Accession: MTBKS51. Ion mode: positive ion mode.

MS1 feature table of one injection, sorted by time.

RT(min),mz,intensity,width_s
17.43,417.313,7.0e1,3
17.43,711.603,6.8e1,6
17.43,500.400,5.5e1,8
17.43,460.357,5.4e1,3
17.43,800.632,4.7e1,5
17.44,686.542,1.0e2,4
17.44,777.554,9.5e1,7
17.44,489.404,9.0e1,4
17.44,397.338,8.5e1,16
17.44,583.467,8.4e1,10
17.44,738.627,6.2e1,7
17.44,597.599,5.3e1,6
17.44,367.312,4.8e1,8
17.44,644.590,1.2e2,4
17.44,673.566,1.2e2,5
17.44,577.524,1.2e2,25
17.44,543.438,1.1e2,17
17.44,613.518,1.1e2,8
17.44,545.462,1.0e2,28
17.44,515.414,1.0e2,3
17.44,477.404,9.9e1,19
17.44,716.671,6.7e1,8
17.44,619.425,6.0e1,5
17.44,541.532,5.0e1,3
17.44,919.705,4.8e1,7
17.44,392.293,4.4e1,4
17.44,611.171,4.0e1,5
17.44,377.310,3.9e1,5
17.45,733.534,1.2e2,5
17.45,654.576,1.1e2,6
17.45,523.472,1.1e2,3
17.45,489.333,8.7e1,5
17.45,439.381,7.7e1,3
17.45,512.510,6.6e1,6
17.45,691.497,6.4e1,4
17.45,821.561,6.1e1,4
17.45,898.750,4.5e1,3
17.45,358.257,4.3e1,8
17.45,848.675,4.1e1,6
17.46,535.475,1.3e2,14
17.46,714.599,1.3e2,5
17.46,517.421,1.2e2,11
17.46,503.417,1.1e2,9
17.46,689.514,1.0e2,5
17.46,617.565,8.9e1,8
17.46,692.678,8.4e1,11
17.46,749.513,7.6e1,5
17.46,792.560,7.6e1,3
17.46,719.521,5.7e1,8
17.46,610.174,5.7e1,12
17.46,657.509,5.5e1,4
17.46,349.286,3.8e1,11
17.47,549.487,1.2e2,8
17.47,419.320,1.0e2,4
17.47,493.441,9.8e1,3
17.47,638.628,9.4e1,4
17.47,742.601,7.9e1,3
17.47,423.354,7.1e1,7
17.47,834.224,6.1e1,5
17.47,934.645,4.3e1,5
17.48,650.635,1.2e2,8
17.48,596.594,1.2e2,7
17.48,647.584,1.1e2,5
17.48,499.395,9.4e1,2
17.48,645.482,8.8e1,7
17.48,832.220,8.3e1,15
17.48,511.484,8.1e1,14
17.48,486.382,7.1e1,3
17.48,291.252,5.3e1,18
17.48,787.621,5.2e1,11
17.48,588.400,4.8e1,3
17.48,834.625,4.7e1,3
17.49,610.503,8.7e1,5
17.49,437.377,8.1e1,5
17.49,692.656,8.1e1,4
17.49,906.243,3.6e1,6
17.50,599.506,1.1e2,10
17.50,537.502,9.8e1,3
17.50,616.462,9.8e1,6
17.50,417.309,7.1e1,3
17.50,718.696,5.9e1,10
17.50,665.655,5.6e1,8
17.50,653.656,4.9e1,5
17.50,598.502,1.2e2,4
17.50,585.476,1.0e2,12
17.50,313.230,7.4e1,6
17.50,721.557,7.3e1,5
17.50,658.618,6.9e1,3
17.50,786.623,6.8e1,5
17.50,556.567,4.4e1,5
17.51,480.430,1.2e2,11
17.51,568.566,1.1e2,9
17.51,595.579,9.5e1,18
17.51,609.600,8.5e1,14
17.51,409.349,6.4e1,3
17.51,860.654,4.1e1,5
17.52,688.643,1.1e2,16
17.52,463.383,1.1e2,6
17.52,527.428,1.0e2,9
17.52,712.614,9.6e1,4
